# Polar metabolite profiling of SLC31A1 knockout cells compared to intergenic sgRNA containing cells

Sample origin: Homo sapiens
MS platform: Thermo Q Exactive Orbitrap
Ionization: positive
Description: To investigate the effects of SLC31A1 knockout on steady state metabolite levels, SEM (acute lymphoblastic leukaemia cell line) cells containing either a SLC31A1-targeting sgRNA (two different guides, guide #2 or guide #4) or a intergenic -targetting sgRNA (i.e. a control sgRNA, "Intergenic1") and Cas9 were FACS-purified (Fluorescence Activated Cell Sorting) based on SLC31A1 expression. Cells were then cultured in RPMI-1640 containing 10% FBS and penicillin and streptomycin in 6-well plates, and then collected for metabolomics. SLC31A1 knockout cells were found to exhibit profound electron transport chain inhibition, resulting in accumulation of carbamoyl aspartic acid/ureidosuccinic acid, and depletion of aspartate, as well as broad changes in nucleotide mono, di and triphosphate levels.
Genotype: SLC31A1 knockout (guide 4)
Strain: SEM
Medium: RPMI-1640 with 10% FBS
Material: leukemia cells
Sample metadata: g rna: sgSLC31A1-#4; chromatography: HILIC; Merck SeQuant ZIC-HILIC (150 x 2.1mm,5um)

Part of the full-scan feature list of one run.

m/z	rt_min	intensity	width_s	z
245.077	8.15	1.5e6	11	-
263.095	8.15	5.6e5	24	-
230.102	8.15	5.3e5	38	-
376.134	8.15	4.3e5	31	-
161.056	8.15	4.0e5	7	-
355.113	8.15	2.9e5	24	-
360.128	8.15	2.8e5	47	-
148.097	8.17	3.7e5	9	-
278.027	8.17	3.5e5	8	-
252.061	8.17	3.2e5	7	-
189.106	8.17	2.5e5	11	-
207.097	8.19	5.4e5	42	-
167.052	8.19	3.0e5	6	-
206.056	8.21	5.2e5	10	-
308.133	8.21	3.4e5	37	-
167.036	8.21	3.4e5	11	-
217.118	8.21	3.2e5	8	-
180.066	8.21	2.8e5	8	-
130.086	8.21	2.7e5	8	-
244.129	8.25	7.0e5	18	-
74.023	8.25	5.8e5	9	-
323.144	8.25	4.6e5	56	-
239.055	8.25	3.1e5	20	-
276.119	8.25	2.5e5	6	-
228.196	8.27	4.3e5	111	-
140.082	8.27	4.1e5	13	-
290.134	8.27	4.1e5	32	-
178.061	8.27	4.0e5	11	-
241.022	8.27	3.9e5	6	-
306.129	8.27	3.8e5	10	-
270.108	8.27	3.7e5	28	-
178.123	8.27	3.5e5	46	-
155.107	8.27	3.4e5	37	-
354.081	8.27	3.1e5	22	-
260.095	8.27	2.2e5	9	-
243.047	8.28	2.1e6	17	-
203.074	8.28	2.0e6	13	-
373.123	8.28	1.2e6	29	-
167.052	8.28	6.6e5	8	-
236.150	8.28	4.8e5	10	-
363.139	8.28	3.6e5	15	-
163.071	8.28	3.6e5	13	-
94.052	8.28	2.7e5	5	-
286.103	8.28	2.5e5	10	-
75.026	8.28	2.3e5	9	-
303.118	8.30	1.7e6	26	-
194.118	8.30	6.6e5	117	-
200.092	8.30	4.0e5	37	-
159.096	8.30	3.8e5	8	-
168.069	8.30	2.4e5	40	-
221.065	8.32	1.7e6	14	-
186.053	8.32	1.5e6	11	-
127.050	8.32	1.2e6	13	-
170.129	8.32	9.6e5	23	-
218.102	8.32	7.7e5	31	-
208.072	8.32	7.4e5	15	-
250.071	8.32	5.8e5	13	-
108.031	8.32	4.4e5	10	-
95.024	8.32	3.5e5	10	-
323.116	8.32	3.5e5	15	-
230.077	8.32	2.7e5	9	-
191.164	8.32	2.7e5	10	-
377.099	8.32	2.5e5	6	-
326.087	8.34	1.1e6	30	-
168.042	8.34	7.6e5	13	-
138.032	8.34	6.7e5	9	-
297.108	8.34	6.3e5	40	-
85.028	8.34	4.5e5	36	-
247.129	8.34	3.7e5	15	-
335.116	8.34	3.2e5	22	-
136.992	8.34	3.1e5	7	-
306.118	8.36	1.9e6	63	-
271.092	8.36	1.7e6	46	1
106.086	8.36	1.2e6	21	-
151.050	8.36	7.5e5	15	-
348.128	8.36	7.1e5	62	-
347.088	8.36	7.0e5	14	-
178.050	8.36	6.6e5	11	-
81.045	8.36	6.2e5	17	-
330.081	8.36	6.0e5	37	-
240.086	8.36	4.1e5	19	-
316.113	8.36	3.6e5	24	-
306.014	8.36	3.3e5	23	-
127.039	8.38	8.4e5	18	-
140.071	8.38	6.5e5	14	-
209.092	8.38	4.9e5	13	-
274.111	8.38	4.8e5	18	-
240.050	8.38	4.6e5	36	-
191.082	8.38	3.6e5	8	-
175.060	8.38	3.6e5	22	-
104.034	8.38	3.5e5	8	-
245.065	8.38	3.2e5	7	-
248.124	8.38	2.7e5	19	-
164.055	8.40	9.7e5	11	-
189.037	8.40	8.6e5	10	-
173.021	8.40	7.3e5	7	-
269.039	8.40	7.1e5	10	-
424.144	8.40	4.0e5	25	-
150.055	8.40	3.8e5	32	-
272.088	8.40	3.6e5	13	-
260.076	8.42	2.0e6	52	-
128.034	8.42	1.3e6	54	-
307.113	8.42	9.8e5	15	-
175.071	8.42	7.9e5	30	-
180.087	8.42	7.5e5	21	-
305.097	8.42	6.3e5	15	-
313.103	8.42	6.1e5	77	-
193.082	8.42	5.3e5	10	-
342.048	8.42	5.3e5	9	-
96.044	8.42	4.3e5	24	-
98.984	8.42	4.3e5	8	-
344.064	8.42	3.4e5	7	-
355.113	8.42	3.4e5	18	-
445.977	8.42	3.3e5	10	-
119.034	8.42	3.1e5	8	-
302.098	8.42	2.3e5	6	-
114.055	8.44	2.0e6	25	-
308.097	8.44	1.4e6	30	-
328.103	8.44	1.1e6	13	-
398.071	8.44	7.8e5	11	-
335.108	8.44	6.7e5	24	-
163.050	8.44	5.7e5	10	-
72.044	8.44	5.5e5	32	-
263.087	8.44	5.5e5	28	-
299.123	8.44	5.4e5	21	-
262.049	8.44	5.1e5	10	-
342.081	8.44	5.0e5	31	-
200.075	8.44	4.9e5	24	-
326.107	8.44	4.9e5	18	-
386.107	8.44	4.7e5	33	-
217.071	8.44	4.5e5	14	-
282.060	8.44	4.3e5	32	-
118.050	8.44	3.5e5	14	-
368.097	8.44	2.7e5	9	-
181.061	8.46	1.7e6	11	-
275.087	8.46	1.7e6	26	-
297.097	8.46	1.3e6	11	-
362.108	8.46	1.1e6	30	-
301.103	8.46	1.0e6	41	-
183.040	8.46	9.8e5	11	-
300.071	8.46	9.7e5	26	-
332.064	8.46	9.3e5	10	-
279.118	8.46	8.9e5	30	-
296.097	8.46	8.4e5	24	-
374.108	8.46	8.1e5	30	-
304.066	8.46	8.1e5	22	-
344.097	8.46	7.8e5	30	-
268.045	8.46	7.2e5	11	-
281.067	8.46	7.0e5	10	-
295.050	8.46	4.9e5	9	-
218.079	8.46	4.1e5	7	-
356.118	8.46	3.6e5	22	-
147.076	8.46	3.4e5	13	-
256.092	8.46	3.0e5	16	-
84.044	8.48	1.7e6	28	-
125.035	8.48	1.5e6	9	-
319.005	8.48	1.4e6	10	-
133.069	8.48	1.1e6	22	-
148.060	8.48	1.1e6	30	-
284.076	8.48	1.0e6	63	-
348.092	8.48	6.1e5	34	-
297.027	8.48	6.0e5	8	-
337.019	8.48	5.0e5	10	-
311.087	8.48	4.7e5	37	-
227.055	8.48	4.7e5	19	-
166.061	8.48	4.7e5	8	-
259.100	8.48	4.0e5	29	-
414.102	8.48	3.8e5	31	-
121.069	8.48	3.4e5	10	-
226.082	8.48	3.1e5	6	-
401.118	8.48	2.6e5	10	-
303.049	8.49	1.4e6	11	-
258.110	8.49	1.4e6	13	-
172.116	8.49	7.7e5	80	-
471.125	8.51	6.4e5	9	-
226.092	8.51	6.3e5	22	-
239.066	8.51	5.4e5	30	-
333.081	8.51	5.4e5	41	-
388.123	8.51	4.8e5	32	-
302.053	8.51	3.3e5	10	-
384.092	8.51	2.8e5	8	-
228.086	8.53	1.5e6	19	-
319.023	8.53	3.9e5	7	-
390.102	8.53	3.8e5	33	-
268.092	8.53	3.4e5	13	-
452.139	8.53	2.4e5	7	-
247.140	8.55	1.6e6	11	-
196.073	8.55	1.4e6	10	-
315.080	8.55	8.9e5	19	-
319.102	8.55	4.2e5	17	-
240.107	8.57	2.4e5	5	-
219.106	8.59	1.5e6	13	-
275.123	8.59	1.4e6	16	-
234.077	8.59	1.3e6	21	-
219.112	8.59	5.1e5	6	-
323.144	8.59	4.1e5	7	-
335.144	8.59	3.4e5	7	-
220.095	8.61	1.8e6	11	-
321.129	8.61	1.1e6	28	-
137.071	8.61	1.1e6	13	-
